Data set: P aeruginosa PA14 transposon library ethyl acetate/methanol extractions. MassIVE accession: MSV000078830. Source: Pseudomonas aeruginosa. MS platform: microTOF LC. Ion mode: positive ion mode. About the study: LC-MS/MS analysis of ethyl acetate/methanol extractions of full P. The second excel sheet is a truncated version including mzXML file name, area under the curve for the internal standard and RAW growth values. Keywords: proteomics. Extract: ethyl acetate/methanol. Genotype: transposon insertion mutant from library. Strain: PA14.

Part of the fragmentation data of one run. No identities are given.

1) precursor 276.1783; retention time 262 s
strong (>30%): 175.067 274.186
medium (5-30%): 146.066 176.068 188.073 189.074 273.207
weak (<5%): 133.059 147.068 148.085 172.083

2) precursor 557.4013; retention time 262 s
strong (>30%): 270.191 272.205 286.183 288.199
medium (5-30%): 198.095 271.194 273.208 287.193 298.211 300.196 515.906
weak (<5%): 109.105 120.102 144.046 174.964 186.086 213.117 274.196 284.208 285.194 289.206 360.193

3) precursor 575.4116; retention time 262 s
strong (>30%): 286.187 288.200
medium (5-30%): 159.075 287.190 289.202
weak (<5%): 144.038 174.105 187.098 198.093 212.113 213.108 242.157 252.117 260.208 285.030 290.214 291.214 300.210 365.097 419.167 511.182 541.139

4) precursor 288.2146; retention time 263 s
strong (>30%): 159.072 162.060 172.079 175.067 184.080 186.090 198.096 286.186
medium (5-30%): 146.063 158.065 160.077 173.085 174.060 176.071 183.072 185.085 188.075 199.100 200.104 212.110 226.126 240.142

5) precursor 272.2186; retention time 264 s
strong (>30%): 159.072 172.080 184.080 185.085 270.190
medium (5-30%): 160.076 168.083 173.085 175.068 186.092 188.076 198.094
weak (<5%): 146.064 147.071 176.073 200.109

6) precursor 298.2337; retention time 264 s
strong (>30%): 159.071 172.078
medium (5-30%): 143.071 156.077 158.064 160.077 161.077 162.059 173.087 174.088 175.063 183.080 184.079 185.081 186.090 195.179 199.102 200.104 212.111 216.105 256.162 296.210

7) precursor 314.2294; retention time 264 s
strong (>30%): 158.062 159.073 160.073 162.058 175.066 184.087 188.076 202.087
medium (5-30%): 144.054 147.063 148.067 168.036 173.089 185.087 186.087 196.075 200.087 212.106 214.086 217.093 245.112 298.200

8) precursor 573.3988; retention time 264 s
strong (>30%): 286.183 287.185 288.200
medium (5-30%): 289.204
weak (<5%): 159.072 186.099 198.094 270.178 272.210 298.222 299.236 321.147 382.248

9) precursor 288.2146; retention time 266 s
strong (>30%): 159.072 175.067 184.079 198.095 286.185
medium (5-30%): 130.068 146.063 147.070 158.064 160.075 162.059 172.079 173.084 176.071 183.072 185.086 186.087 188.075 189.081 199.099 212.113 240.140

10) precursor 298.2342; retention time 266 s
strong (>30%): 159.071 172.080
medium (5-30%): 145.059 158.066 160.080 161.085 162.057 171.065 173.086 175.068 184.080 185.092 186.095 197.098 198.100 199.105 210.095 226.126 296.204
weak (<5%): 177.042 214.114 239.131

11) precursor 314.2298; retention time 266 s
strong (>30%): 144.053 158.065 159.073 172.080 174.063 175.063 176.074 184.077 188.078 198.096
medium (5-30%): 91.058 123.089 146.062 160.081 169.095 177.103 185.074 189.085 190.083 199.099 210.101 242.156

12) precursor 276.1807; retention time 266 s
strong (>30%): 175.066 273.208 274.190
medium (5-30%): 146.061 159.073 160.074 161.079 172.082 173.085 174.083 176.070 188.077
weak (<5%): 130.066 132.021 133.053 147.067 148.076 161.968 178.038 187.098 202.093 272.216

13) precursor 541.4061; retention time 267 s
strong (>30%): 270.190 272.205
medium (5-30%): 271.193 273.211
weak (<5%): 185.090

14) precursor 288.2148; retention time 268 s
strong (>30%): 159.072 175.067 286.184
medium (5-30%): 130.069 146.062 147.071 158.063 160.076 162.059 172.079 173.087 176.072 184.079 186.080 188.073 189.080 198.095 200.104 214.123 270.190
weak (<5%): 144.048 174.060

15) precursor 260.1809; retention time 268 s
strong (>30%): 147.069 175.067
medium (5-30%): 120.046 130.066 146.062 158.058 159.069 176.072 186.078 187.071 188.072 258.138
weak (<5%): 144.191 172.084 202.078

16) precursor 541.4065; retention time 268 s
strong (>30%): 270.189 272.204
medium (5-30%): 271.192 273.205

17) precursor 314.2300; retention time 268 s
strong (>30%): 159.071 172.080 184.081
medium (5-30%): 104.051 117.061 146.057 158.066 160.078 162.058 173.080 174.054 175.064 176.070 183.071 185.074 188.077 198.093 201.083 210.100 217.105 296.208 312.211

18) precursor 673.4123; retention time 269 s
strong (>30%): 315.106 381.261
medium (5-30%): 111.051 145.058 149.139 168.044 211.142 229.066 261.082 295.191 316.095 326.965 345.193 357.198 382.285 475.230 503.254 512.797 518.311 527.318
weak (<5%): 528.322

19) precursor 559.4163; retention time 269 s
strong (>30%): 272.205 288.199
medium (5-30%): 270.190 271.190 273.206 274.210 286.184
weak (<5%): 144.084 158.082 162.061 230.738 289.201 298.211

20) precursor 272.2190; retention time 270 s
strong (>30%): 159.072 172.080 184.079 270.189
medium (5-30%): 160.076 168.086 173.086 185.085 186.089
weak (<5%): 130.067 145.055 146.061 158.062 175.070 187.094 198.098 200.107

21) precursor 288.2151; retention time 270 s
strong (>30%): 159.072 162.058 172.079 175.067 186.089 286.186
medium (5-30%): 130.067 144.048 146.063 147.072 158.063 160.075 173.085 176.073 188.075 189.083 202.090 214.128 270.191
weak (<5%): 184.078 200.108 228.141

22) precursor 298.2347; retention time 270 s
strong (>30%): 159.070 172.079
medium (5-30%): 158.064 160.076 162.056 173.086 183.068 184.079 186.095 197.092 198.095 199.099 200.104 210.097 296.204
weak (<5%): 130.066 174.089 175.061 185.087 202.087 202.250 224.105

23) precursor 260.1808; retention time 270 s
strong (>30%): 175.065 188.073
medium (5-30%): 142.064 145.058 146.064 147.071 159.064 160.076 172.072 176.074 186.056 187.054 189.087 214.142 219.067 258.161

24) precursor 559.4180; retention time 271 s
strong (>30%): 270.187 272.204 288.202
medium (5-30%): 273.212
weak (<5%): 159.069 160.076 184.085 271.201 274.184 276.135 285.201 287.192 289.206 298.222 309.175 426.178 499.104 521.873

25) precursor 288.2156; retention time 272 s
strong (>30%): 159.072 162.058 175.067 186.092
medium (5-30%): 144.047 146.062 147.071 158.062 160.075 172.079 173.084 176.071 188.074 270.188 286.186
weak (<5%): 130.069 163.061 187.096 189.080 200.106 202.089 214.125

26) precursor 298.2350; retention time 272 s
strong (>30%): 159.072 172.079
medium (5-30%): 158.062 160.074 173.083 184.077 186.091 198.092 296.206
weak (<5%): 146.056 161.083 174.093 175.069 176.078 177.049 185.083 188.075 200.108 210.097 211.102 212.110 214.130

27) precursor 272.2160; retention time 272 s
strong (>30%): 159.071 160.075 172.078 175.066 184.077 186.059 270.189
medium (5-30%): 168.084 173.083 174.056 176.069 185.084 188.073 198.083 200.069 202.094
weak (<5%): 117.068 130.066 142.079 147.068 171.065 189.085

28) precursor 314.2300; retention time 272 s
strong (>30%): 159.072 172.078 175.065 184.078 188.075
medium (5-30%): 132.051 146.064 158.064 160.076 162.054 174.052 183.066 185.084 186.091 196.079 197.084 198.093 210.098 212.108 216.110 296.204 297.210

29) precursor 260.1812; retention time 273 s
strong (>30%): 146.066 147.073 175.069 188.078
medium (5-30%): 118.070 141.980 159.061 162.065 176.068 186.057 189.081 200.071 230.806 258.156

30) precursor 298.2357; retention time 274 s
strong (>30%): 159.071 172.080
medium (5-30%): 158.064 160.075 173.085 174.088 183.067 184.080 186.096 198.094 212.111 296.204
weak (<5%): 130.068 144.050 145.058 146.064 175.068 176.068 185.090 188.075 210.090 224.113

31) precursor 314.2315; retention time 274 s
strong (>30%): 159.070 160.075 172.082 175.065 184.079 185.087 188.072
medium (5-30%): 158.063 162.058 163.057 173.085 174.057 176.073 177.069 183.074 198.095 202.096 212.107 216.104 230.124 296.208 312.205

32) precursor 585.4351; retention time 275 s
strong (>30%): 298.220
medium (5-30%): 172.079 221.043 273.208 288.198 289.200 296.204 299.220 300.211 302.222 310.195 317.115
weak (<5%): 159.109 178.131 204.103 261.112 286.186 297.209 301.112 301.195 314.215 318.126

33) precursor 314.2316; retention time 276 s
strong (>30%): 159.072 172.079 175.064 184.079
medium (5-30%): 130.071 158.065 160.077 162.058 173.083 174.059 176.072 183.070 185.083 188.073 196.083 198.095 200.111 202.091 210.095 212.108 216.109 296.204

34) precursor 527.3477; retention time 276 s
strong (>30%): 211.134 357.197 381.262
medium (5-30%): 116.992 176.087 179.145 187.061 189.012 193.121 212.139 229.143 238.027 287.131 288.212 330.037 335.211 382.263 383.274 424.205 457.376 509.294 525.314

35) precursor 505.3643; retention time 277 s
strong (>30%): 153.130
medium (5-30%): 135.120 154.135 171.139 288.212
weak (<5%): 107.090 108.095 109.104 142.170 172.146 189.150 195.018 200.152 371.162 397.158 402.205 419.192 437.329 439.104 458.167 485.104

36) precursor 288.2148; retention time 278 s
strong (>30%): 175.066 186.059 286.186
medium (5-30%): 146.063 147.072 159.072 174.058 176.070 187.061 188.075 189.078 202.089
weak (<5%): 160.074 172.081 200.077

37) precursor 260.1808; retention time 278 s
strong (>30%): 175.067
medium (5-30%): 133.048 146.061 147.070 149.077 158.062 160.072 162.057 176.071 186.091 187.063 188.069 189.077 190.091 192.092 199.089 200.107 226.737 258.144

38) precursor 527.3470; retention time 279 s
strong (>30%): 211.134 357.191 381.265 382.267
medium (5-30%): 71.051 159.077 187.063 195.036 263.125 272.166 286.181 289.003 314.227 315.109 358.204 373.228 375.275 385.269 402.921 419.178 423.271 449.220

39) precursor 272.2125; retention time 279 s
strong (>30%): 159.068 172.078 175.066 184.077 185.084 270.187
medium (5-30%): 130.066 146.057 158.065 160.067 168.076 173.083 174.057 176.078 183.065 186.060 187.089 188.078 198.092 202.087 217.108 223.971

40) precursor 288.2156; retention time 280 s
strong (>30%): 175.067 186.059 188.075 286.188
medium (5-30%): 146.063 147.071 176.071 187.062 189.080 202.089
weak (<5%): 119.076 159.069 162.060 174.060 200.079 201.080

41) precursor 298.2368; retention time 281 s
strong (>30%): 159.072 172.080
medium (5-30%): 160.079 173.085 184.078 186.095 198.095 210.094 296.205
weak (<5%): 145.054 146.063 158.061 174.086 183.069 185.087 196.077 199.097 200.108 211.099 212.112 224.107

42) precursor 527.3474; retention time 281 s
strong (>30%): 211.134 357.194 381.266
medium (5-30%): 161.133 169.049 198.101 203.030 212.134 221.043 288.201 298.221 358.191 359.200 365.145 374.658 382.270 383.182 383.270

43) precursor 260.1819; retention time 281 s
strong (>30%): 175.066
medium (5-30%): 128.052 130.066 147.070 159.061 161.053 172.083 173.088 176.070 185.097 186.060 187.059 188.072 200.107 258.151

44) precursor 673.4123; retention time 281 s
strong (>30%): 315.112 381.268 382.268 503.235 527.322
medium (5-30%): 169.055 172.142 203.030 211.142 287.120 288.201 299.147 301.134 316.106 333.113 357.211 392.169 504.255 528.321 529.339 534.293 598.313

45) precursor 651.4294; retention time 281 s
strong (>30%): 153.130 171.141
medium (5-30%): 111.048 135.122 136.122 147.072 154.129 171.062 189.152 190.153 239.095 257.105 275.115 293.118
weak (<5%): 111.124 112.121 115.076 133.100 155.130 172.148 203.067 274.191

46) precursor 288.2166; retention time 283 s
strong (>30%): 175.068 188.075
medium (5-30%): 146.064 147.071 176.071 186.059 189.081 286.188
weak (<5%): 174.059 187.063 202.092

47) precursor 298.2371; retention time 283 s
strong (>30%): 159.073 172.081
medium (5-30%): 160.078 173.085 184.081 185.088 186.096 198.098 296.205
weak (<5%): 130.070 145.058 146.067 158.065 183.069 187.098 199.102 200.110 210.094 212.111 214.128 228.141

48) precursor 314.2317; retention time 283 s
strong (>30%): 158.064 159.071 172.080 175.067 184.081
medium (5-30%): 160.079 162.060 173.083 174.060 176.071 183.077 185.085 186.093 188.073 198.096 200.105 202.088 210.097 212.107 216.107 230.118 296.206

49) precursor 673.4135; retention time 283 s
strong (>30%): 211.132 315.111 381.268 503.253
medium (5-30%): 128.074 151.045 175.065 193.118 239.101 245.042 315.302 316.111 333.119 334.122 357.196 382.268 383.158 386.234 414.845 504.260 527.320 569.327

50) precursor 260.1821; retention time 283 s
strong (>30%): 175.066
medium (5-30%): 130.064 146.065 147.071 148.083 158.062 159.069 160.067 184.076 186.059 187.063 188.085 191.051 198.102 202.087 258.165

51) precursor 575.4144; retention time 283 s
strong (>30%): 288.200
medium (5-30%): 286.185 287.190 289.201

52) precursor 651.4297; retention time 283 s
strong (>30%): 153.132 171.141
medium (5-30%): 111.125 135.121 136.125 147.071 153.060 154.137 157.055 172.148 181.164 189.153 195.063 239.094 275.116 293.126
weak (<5%): 83.052 107.087 111.048 115.077 189.082 257.106

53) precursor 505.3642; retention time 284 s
strong (>30%): 135.118 153.131 171.144
medium (5-30%): 93.070 95.085 97.060 111.123 154.134 163.114 172.150 242.167 265.177 280.068 299.191 399.105 433.207 503.414
weak (<5%): 317.127 356.223

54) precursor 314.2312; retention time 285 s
strong (>30%): 159.071 172.079 175.066
medium (5-30%): 146.064 158.063 160.076 162.056 173.085 174.059 176.073 184.080 185.086 186.091 188.076 189.078 198.095 202.092 210.095 211.101 212.108 216.109 296.204

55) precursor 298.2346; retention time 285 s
strong (>30%): 159.072 172.080 296.206
medium (5-30%): 130.068 145.059 146.063 158.064 160.077 173.086 175.066 183.069 184.082 185.089 186.091 189.083 196.081 198.096 210.095 211.098 212.110 224.112
weak (<5%): 202.093

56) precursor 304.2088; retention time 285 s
strong (>30%): 175.067 302.218
medium (5-30%): 133.056 134.066 159.073 174.062 176.070 188.076 203.086 242.127 264.835 301.240
weak (<5%): 87.088 118.071 158.074 160.076 171.049 173.085 177.078 187.098 220.059 228.107

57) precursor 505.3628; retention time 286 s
strong (>30%): 135.126 153.132 171.143
medium (5-30%): 95.086 96.095 111.114 126.141 136.121 154.136 172.142 503.363

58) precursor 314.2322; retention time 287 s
strong (>30%): 159.072 172.080 175.067
medium (5-30%): 146.061 158.064 160.078 162.059 173.084 174.059 176.072 183.071 184.079 185.085 186.090 188.076 196.082 198.095 202.089 212.110 216.107 230.120 296.207

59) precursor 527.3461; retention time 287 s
strong (>30%): 211.137 357.193 381.265
medium (5-30%): 131.006 172.084 193.119 258.145 286.172 313.145 339.180 347.139 353.115 358.202 382.261 383.103 386.310 411.205 415.235 525.314

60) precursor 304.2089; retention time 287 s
strong (>30%): 159.072 175.067 301.242 302.214
medium (5-30%): 142.064 146.062 147.076 160.076 166.840 176.072 179.052 186.095 188.075 202.101 203.058 214.101 215.091 216.106 226.095 230.115 251.137 284.204

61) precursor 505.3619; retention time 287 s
strong (>30%): 153.131 171.141
medium (5-30%): 79.976 109.107 111.088 129.108 135.122 143.114 154.137 170.166 172.151 189.148 194.032 246.111 330.120 371.237 378.060 384.158
weak (<5%): 136.125 161.118 459.125 503.315

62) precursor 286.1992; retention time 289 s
strong (>30%): 175.067 186.059
medium (5-30%): 146.063 147.071 187.062 188.073 200.075 202.089
weak (<5%): 174.060 176.072 189.081 201.080 214.087

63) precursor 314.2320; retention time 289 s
strong (>30%): 146.062 159.071 172.078 175.066 188.075
medium (5-30%): 144.046 147.072 158.064 160.075 162.060 174.060 176.074 183.072 184.078 186.061 189.080 196.078 198.096 202.088 212.111 296.206 312.233
